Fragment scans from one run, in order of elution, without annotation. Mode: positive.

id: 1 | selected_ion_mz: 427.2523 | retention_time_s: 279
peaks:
88.1089 : 1
164.9864 : 19
178.9986 : 20
247.0629 : 22
261.0790 : 3
261.0931 : 1
265.0776 : 1
322.9666 : 2
329.1495 : 1
344.9843 : 2
427.2504 : 100

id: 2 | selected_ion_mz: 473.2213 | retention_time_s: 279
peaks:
147.0198 : 12
147.1166 : 4
165.0308 : 5
210.9912 : 3
229.0015 : 4
305.0339 : 6
361.0963 : 12
417.1597 : 100
473.2227 : 43

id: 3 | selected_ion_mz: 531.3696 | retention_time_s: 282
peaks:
59.0595 : 3
322.8751 : 11
448.2153 : 12
496.4155 : 8
531.3750 : 100

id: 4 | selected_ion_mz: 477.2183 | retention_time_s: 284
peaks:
159.0808 : 2
193.0421 : 3
205.0388 : 2
213.1637 : 4
215.1425 : 10
223.0514 : 16
243.1748 : 6
271.2059 : 12
279.1143 : 24
305.0320 : 15
335.1779 : 52
361.0968 : 38
417.1584 : 100

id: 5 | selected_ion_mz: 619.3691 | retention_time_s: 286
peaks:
407.9338 : 85
565.2457 : 100

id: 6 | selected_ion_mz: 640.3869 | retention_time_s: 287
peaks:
223.0517 : 3
224.0551 : 3
279.1153 : 3
280.1183 : 3
336.1811 : 4
337.1844 : 3
454.1261 : 5
455.1296 : 6
510.1898 : 15
511.1927 : 26
566.2526 : 7
567.2552 : 26
622.3154 : 5
623.3172 : 100

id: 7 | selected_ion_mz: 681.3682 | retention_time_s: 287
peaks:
215.1431 : 3
223.0520 : 6
271.2064 : 7
279.1150 : 8
335.1778 : 12
397.0603 : 3
453.1238 : 13
509.1858 : 38
565.2486 : 39
619.3320 : 2
621.3109 : 100
681.3730 : 6

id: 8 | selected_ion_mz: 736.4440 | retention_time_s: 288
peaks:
74.0980 : 2
116.1433 : 53
547.4746 : 17
547.5116 : 1
621.2807 : 5
621.3090 : 5
621.3239 : 5
622.3210 : 2
623.3218 : 7
719.4941 : 3
736.4454 : 100

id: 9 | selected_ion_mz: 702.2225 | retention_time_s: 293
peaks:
184.0729 : 22
223.0646 : 12
266.9979 : 10
281.0511 : 15
312.3228 : 11
341.0189 : 22
355.0691 : 56
371.1016 : 48
429.0879 : 33
445.1187 : 33
643.2880 : 8
644.2974 : 7
667.1628 : 13
702.2150 : 100

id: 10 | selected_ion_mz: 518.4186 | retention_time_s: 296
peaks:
83.0865 : 3
88.1116 : 2
100.1130 : 49
313.2697 : 1
323.2264 : 2
458.2791 : 13
518.4229 : 100

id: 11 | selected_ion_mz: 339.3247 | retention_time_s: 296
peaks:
57.0711 : 63
69.0734 : 27
71.0878 : 27
84.0858 : 40
85.1032 : 27
98.9742 : 30
109.1015 : 44
114.9586 : 56
158.9956 : 73
219.0858 : 47
249.2616 : 28
256.0899 : 47
256.9557 : 47
267.2664 : 100

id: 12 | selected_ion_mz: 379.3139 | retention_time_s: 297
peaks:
127.0837 : 11
154.9224 : 3
154.9342 : 4
214.9527 : 40
256.9641 : 9
256.9928 : 4
257.0032 : 4
257.0643 : 4
258.9553 : 5
258.9706 : 8
296.1732 : 5
319.0044 : 9
337.1862 : 4
379.3159 : 100

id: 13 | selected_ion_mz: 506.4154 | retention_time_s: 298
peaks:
88.1129 : 100
386.3065 : 5
446.3539 : 17

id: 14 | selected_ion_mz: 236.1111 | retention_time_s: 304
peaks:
98.9785 : 5
113.0607 : 30
159.0630 : 100
180.1088 : 7
219.0949 : 32

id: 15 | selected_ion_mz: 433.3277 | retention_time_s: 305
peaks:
57.0717 : 5
71.0863 : 8
85.1029 : 16
149.0220 : 34
275.1647 : 21
289.1789 : 3
293.1701 : 18
307.1954 : 19
345.0558 : 3
350.2321 : 3
416.2093 : 8
433.3294 : 100

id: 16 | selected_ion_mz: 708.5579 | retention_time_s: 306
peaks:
88.1125 : 74
171.1378 : 5
227.2003 : 21
255.2272 : 6
283.2626 : 5
409.2549 : 4
691.5208 : 4
708.5593 : 100

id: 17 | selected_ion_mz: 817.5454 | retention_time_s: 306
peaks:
163.1106 : 4
179.1064 : 10
219.1744 : 22
308.1239 : 2
364.1836 : 4
470.2281 : 9
526.2925 : 9
576.2717 : 3
582.3554 : 6
632.3346 : 9
688.3943 : 30
744.4586 : 15
800.5230 : 18
817.5436 : 100

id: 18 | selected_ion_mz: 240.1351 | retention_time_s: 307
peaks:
84.0469 : 2
84.0883 : 3
85.0406 : 36
127.0863 : 69
149.0244 : 5
155.1194 : 3
156.0912 : 7
180.9688 : 7
198.0810 : 7
198.1067 : 1
198.1256 : 5
240.1347 : 100

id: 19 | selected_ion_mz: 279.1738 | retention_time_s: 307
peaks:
54.9886 : 3
88.1131 : 3
98.9753 : 100
121.0297 : 3
149.0227 : 73
158.9957 : 52
159.0316 : 58
173.0492 : 4
201.0453 : 45
205.0834 : 7
219.0517 : 22
219.0888 : 17

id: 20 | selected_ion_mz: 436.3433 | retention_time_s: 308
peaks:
57.0730 : 2
71.0845 : 3
85.1001 : 3
121.0264 : 7
149.0210 : 70
167.0358 : 11
261.1525 : 4
271.9804 : 10
279.1560 : 16
293.1705 : 3
375.9990 : 2
391.2803 : 85
419.3189 : 25
436.3408 : 100

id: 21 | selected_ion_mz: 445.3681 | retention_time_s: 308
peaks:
97.0994 : 4
139.0723 : 11
165.0870 : 5
193.0883 : 4
193.1008 : 3
219.1271 : 4
231.1422 : 2
289.2938 : 2
296.9903 : 6
307.3046 : 13
316.1764 : 5
341.0201 : 9
428.3120 : 10
445.3736 : 100

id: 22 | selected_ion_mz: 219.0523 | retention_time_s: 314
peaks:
54.9877 : 6
71.9615 : 6
98.9760 : 100
158.9969 : 20
159.0331 : 21
203.1442 : 6

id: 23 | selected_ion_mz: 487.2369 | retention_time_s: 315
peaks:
147.0200 : 10
147.1226 : 4
305.0262 : 4
322.9972 : 4
339.0287 : 5
361.0921 : 3
361.1059 : 9
417.1587 : 100
445.3681 : 3
487.2371 : 49

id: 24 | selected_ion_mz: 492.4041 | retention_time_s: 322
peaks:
84.0775 : 3
89.0598 : 4
100.1134 : 11
102.1274 : 100
149.0171 : 4
307.1063 : 28
363.1718 : 37
363.2074 : 4
391.2858 : 12
419.2337 : 19
419.2657 : 6
475.2972 : 36
475.3153 : 7
492.4044 : 74

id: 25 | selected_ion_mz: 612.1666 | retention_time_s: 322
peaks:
207.0318 : 14
207.0527 : 4
223.0664 : 21
267.0037 : 7
281.0521 : 97
297.0829 : 56
299.0567 : 16
355.0702 : 100
357.0582 : 7
371.0959 : 5
373.0789 : 15
417.0153 : 7
595.1311 : 36
612.1721 : 82

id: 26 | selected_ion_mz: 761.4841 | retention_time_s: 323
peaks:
163.1057 : 2
179.1029 : 4
219.1737 : 73
575.5170 : 7
576.5038 : 73
576.5628 : 2
632.3119 : 14
632.3285 : 34
632.3597 : 2
688.3738 : 17
688.4110 : 25
744.4301 : 7
744.4622 : 23
761.4934 : 100

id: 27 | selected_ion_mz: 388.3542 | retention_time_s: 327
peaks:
57.0710 : 2
71.0872 : 2
83.0509 : 4
111.0432 : 4
111.0584 : 3
129.0536 : 13
147.0593 : 6
259.1895 : 3
266.9927 : 1
281.2840 : 1
328.0888 : 7
371.2175 : 5
371.3174 : 23
388.3541 : 100

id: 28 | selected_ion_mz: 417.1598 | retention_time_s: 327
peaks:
83.0496 : 3
89.1157 : 2
147.1155 : 11
165.0318 : 1
215.1392 : 1
223.0474 : 7
223.0717 : 4
249.1220 : 6
279.1125 : 13
361.0891 : 3
417.1610 : 100

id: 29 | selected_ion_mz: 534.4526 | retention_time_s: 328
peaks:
88.1122 : 51
102.1352 : 4
414.3339 : 12
534.4499 : 100

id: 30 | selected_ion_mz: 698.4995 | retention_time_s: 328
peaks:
119.0870 : 5
267.2659 : 5
413.3175 : 2
519.3503 : 2
521.1378 : 10
533.3859 : 4
638.1573 : 19
653.4373 : 24
698.5038 : 100

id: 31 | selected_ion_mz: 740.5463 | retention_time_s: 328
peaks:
88.1128 : 11
350.3377 : 1
350.3549 : 1
740.5446 : 100

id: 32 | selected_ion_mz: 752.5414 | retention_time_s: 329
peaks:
146.9815 : 8
547.4702 : 21
569.4534 : 84
693.4459 : 100
750.1135 : 3

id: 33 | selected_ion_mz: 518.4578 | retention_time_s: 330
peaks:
88.1142 : 81
431.3435 : 17
483.3788 : 36
518.4592 : 100

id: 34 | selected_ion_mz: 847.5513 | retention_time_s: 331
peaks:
219.1787 : 12
552.3414 : 25
574.2759 : 6
686.3786 : 6
718.4102 : 8
730.5486 : 16
752.5198 : 6
770.4846 : 18
770.5204 : 27
787.4518 : 9
787.4750 : 6
787.5175 : 12
830.5247 : 23
847.5585 : 100

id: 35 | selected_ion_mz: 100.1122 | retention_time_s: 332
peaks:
53.0435 : 5
55.0576 : 100
58.0671 : 7
59.0602 : 3
83.0871 : 75
100.1141 : 84

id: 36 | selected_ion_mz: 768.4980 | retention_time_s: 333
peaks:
162.9527 : 1
184.0730 : 2
269.2300 : 1
310.2619 : 1
310.2805 : 1
361.2741 : 10
408.2532 : 1
441.2422 : 1
547.4769 : 1
585.4184 : 1
709.4235 : 11
750.4959 : 1
751.5832 : 1
768.5012 : 100

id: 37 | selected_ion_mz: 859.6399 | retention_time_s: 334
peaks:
413.2645 : 100
469.3297 : 31
752.5137 : 8
754.5245 : 4
802.5508 : 3
859.6374 : 49

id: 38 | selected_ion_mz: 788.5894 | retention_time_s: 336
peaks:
184.0729 : 14
313.2375 : 3
601.5096 : 7
601.5350 : 2
602.5259 : 22
603.4808 : 3
603.5243 : 61
729.5121 : 3
730.5391 : 100

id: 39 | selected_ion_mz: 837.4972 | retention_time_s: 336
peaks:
569.4565 : 2
651.5288 : 6
652.5419 : 39
693.4481 : 5
720.4711 : 1
752.5168 : 28
777.4465 : 1
779.5436 : 2
837.5056 : 100

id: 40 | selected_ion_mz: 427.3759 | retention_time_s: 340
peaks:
57.0728 : 4
97.1047 : 10
121.0991 : 10
139.1107 : 19
165.0925 : 13
185.1161 : 100
203.1240 : 9
209.1300 : 5
315.2486 : 18
319.1966 : 47
397.7558 : 39
409.2405 : 5
410.3766 : 20
427.3720 : 89

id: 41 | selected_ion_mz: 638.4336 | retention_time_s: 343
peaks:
88.1127 : 25
271.2019 : 2
279.1070 : 5
297.1218 : 2
353.1833 : 1
431.1822 : 3
432.1698 : 2
453.1278 : 4
509.1853 : 11
509.1983 : 4
523.4836 : 2
565.2267 : 8
621.3181 : 53
638.4327 : 100

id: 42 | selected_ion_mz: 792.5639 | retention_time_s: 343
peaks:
184.0721 : 14
337.2682 : 1
337.2798 : 2
339.2863 : 28
341.2949 : 1
341.3144 : 2
385.2776 : 1
603.5268 : 3
705.5726 : 1
739.5260 : 2
757.5389 : 3
775.5333 : 1
775.5602 : 6
792.5532 : 100

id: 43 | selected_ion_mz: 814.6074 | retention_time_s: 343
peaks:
184.0722 : 11
629.5472 : 4
756.5469 : 100
806.5229 : 4
814.6078 : 21

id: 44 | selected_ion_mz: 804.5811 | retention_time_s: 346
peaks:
203.1418 : 2
204.1474 : 2
219.1742 : 92
220.1778 : 100
221.1808 : 41
222.1838 : 6
621.4793 : 3
703.5872 : 2
731.4685 : 5
745.4654 : 5
787.5338 : 36

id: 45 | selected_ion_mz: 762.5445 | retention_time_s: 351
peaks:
184.0733 : 5
502.3242 : 2
573.4787 : 2
577.5180 : 90
579.4999 : 3
621.4918 : 5
704.5748 : 12
744.5569 : 5
745.5588 : 2
762.5406 : 100

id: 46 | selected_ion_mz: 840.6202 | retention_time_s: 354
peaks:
184.0720 : 11
655.5495 : 5
782.5692 : 100
840.6124 : 30

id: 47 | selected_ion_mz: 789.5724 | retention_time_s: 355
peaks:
603.5356 : 11
604.5395 : 100
648.5049 : 2

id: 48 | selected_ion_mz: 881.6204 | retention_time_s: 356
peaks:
603.5314 : 19
604.5370 : 100
864.5651 : 21

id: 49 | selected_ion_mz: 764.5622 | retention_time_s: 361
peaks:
184.0723 : 28
337.2736 : 7
579.5333 : 6
623.5024 : 100

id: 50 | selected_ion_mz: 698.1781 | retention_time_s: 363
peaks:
498.1467 : 6
499.1460 : 2
521.1410 : 16
579.1273 : 6
594.1635 : 24
638.1595 : 100
656.1636 : 3
656.1829 : 3
681.4963 : 2
698.1801 : 42

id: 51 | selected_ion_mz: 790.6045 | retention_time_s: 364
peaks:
184.0733 : 32
369.3561 : 6
404.3958 : 3
603.5323 : 15
604.5361 : 23
605.5435 : 100
649.5198 : 76
732.5532 : 32

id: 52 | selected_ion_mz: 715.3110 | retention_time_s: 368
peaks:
574.4808 : 100
574.5071 : 35
600.4927 : 30
600.5168 : 82
616.1761 : 30

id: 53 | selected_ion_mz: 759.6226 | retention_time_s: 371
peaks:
86.0976 : 5
124.9995 : 13
166.0625 : 3
184.0725 : 100
184.8578 : 7
184.9624 : 5
185.0744 : 43
496.3391 : 4
497.3434 : 5
503.3311 : 2
576.5055 : 4
757.1534 : 22

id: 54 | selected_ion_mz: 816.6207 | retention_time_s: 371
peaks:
184.0724 : 14
631.5573 : 9
758.5673 : 100

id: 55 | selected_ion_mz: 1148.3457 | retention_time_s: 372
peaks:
184.0731 : 7
597.4761 : 5
721.4807 : 8
722.4736 : 2
758.5684 : 74
759.5735 : 12
780.5513 : 100
781.5519 : 20
1148.3381 : 29

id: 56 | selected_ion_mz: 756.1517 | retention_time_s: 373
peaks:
184.0655 : 38
184.0764 : 100
184.0956 : 17

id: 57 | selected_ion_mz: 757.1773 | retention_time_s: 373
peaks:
184.0732 : 100
478.3224 : 11
502.3280 : 7
575.4916 : 12

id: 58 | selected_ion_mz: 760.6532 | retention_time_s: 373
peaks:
86.0975 : 3
124.9996 : 7
184.0726 : 100
185.0753 : 55
186.0770 : 29
758.1523 : 13

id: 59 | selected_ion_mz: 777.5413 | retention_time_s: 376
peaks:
337.2716 : 2
338.2787 : 2
478.3278 : 14
479.2976 : 2
502.2564 : 1
502.3320 : 16
575.5052 : 5
592.5302 : 2
592.5587 : 2
637.4312 : 2
649.4174 : 7
664.2578 : 1
775.0632 : 1
777.5446 : 100

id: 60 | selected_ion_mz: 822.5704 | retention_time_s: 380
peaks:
162.9548 : 6
184.0723 : 6
338.3048 : 21
387.2889 : 100
436.2784 : 5
579.5375 : 5
637.5441 : 8
637.5635 : 9
639.4796 : 9
762.4713 : 31
763.4700 : 97

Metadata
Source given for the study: Homo sapiens
Study: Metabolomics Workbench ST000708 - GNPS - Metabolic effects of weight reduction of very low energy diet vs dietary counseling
